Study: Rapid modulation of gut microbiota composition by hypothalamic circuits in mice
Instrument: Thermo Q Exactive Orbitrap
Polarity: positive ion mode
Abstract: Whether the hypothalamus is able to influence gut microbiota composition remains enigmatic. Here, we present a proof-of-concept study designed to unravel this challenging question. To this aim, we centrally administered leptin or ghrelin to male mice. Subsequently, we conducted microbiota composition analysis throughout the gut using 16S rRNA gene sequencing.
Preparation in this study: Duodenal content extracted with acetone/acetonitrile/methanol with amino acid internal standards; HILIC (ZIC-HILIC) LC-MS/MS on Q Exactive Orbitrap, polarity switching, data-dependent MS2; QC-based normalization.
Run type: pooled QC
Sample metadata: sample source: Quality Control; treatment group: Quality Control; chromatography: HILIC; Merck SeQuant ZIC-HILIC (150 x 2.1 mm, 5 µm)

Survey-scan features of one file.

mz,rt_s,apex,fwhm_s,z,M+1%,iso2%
110.035,275,3.1e5,16,-,-,-
342.300,275,2.5e5,26,1,26,-
119.035,275,2.4e5,13,-,-,-
175.002,275,2.2e5,16,-,-,-
174.103,275,1.5e5,19,-,-,-
158.100,275,8.0e4,16,-,-,-
671.219,275,6.9e4,13,-,-,-
138.030,275,6.7e4,13,-,-,-
119.033,275,6.1e4,13,-,-,-
89.071,275,6.0e4,65,-,-,-
170.074,275,6.0e4,19,-,-,-
566.228,275,5.5e4,42,-,-,-
83.070,275,4.5e4,19,-,-,-
420.331,275,3.2e4,29,-,-,-
652.338,278,7.6e5,19,1,37,5
82.048,278,7.1e5,52,-,-,-
480.354,278,4.2e5,13,-,-,-
387.223,278,1.6e5,19,-,-,-
163.123,278,1.2e5,13,-,-,-
182.104,278,1.1e5,13,-,-,-
198.098,278,8.4e4,16,-,-,-
268.140,278,6.7e4,23,-,-,-
95.063,278,6.2e4,72,-,-,-
236.201,278,6.1e4,23,-,-,-
73.084,278,4.4e4,94,-,-,-
130.123,278,3.7e4,49,-,-,-
96.044,278,2.8e4,42,-,-,-
74.096,281,1.2e6,68,-,-,-
272.100,281,6.4e5,13,-,-,-
316.212,281,4.5e5,19,1,14,-
60.045,281,4.5e5,46,-,-,-
160.170,281,3.8e5,13,-,-,-
430.367,281,2.5e5,19,1,24,-
196.170,281,1.9e5,29,-,-,-
190.134,281,1.4e5,23,-,-,-
331.096,281,7.5e4,39,-,-,-
185.128,281,6.5e4,10,-,-,-
110.054,281,6.2e4,114,-,-,-
195.149,281,6.2e4,78,-,-,-
109.072,281,5.2e4,231,-,-,-
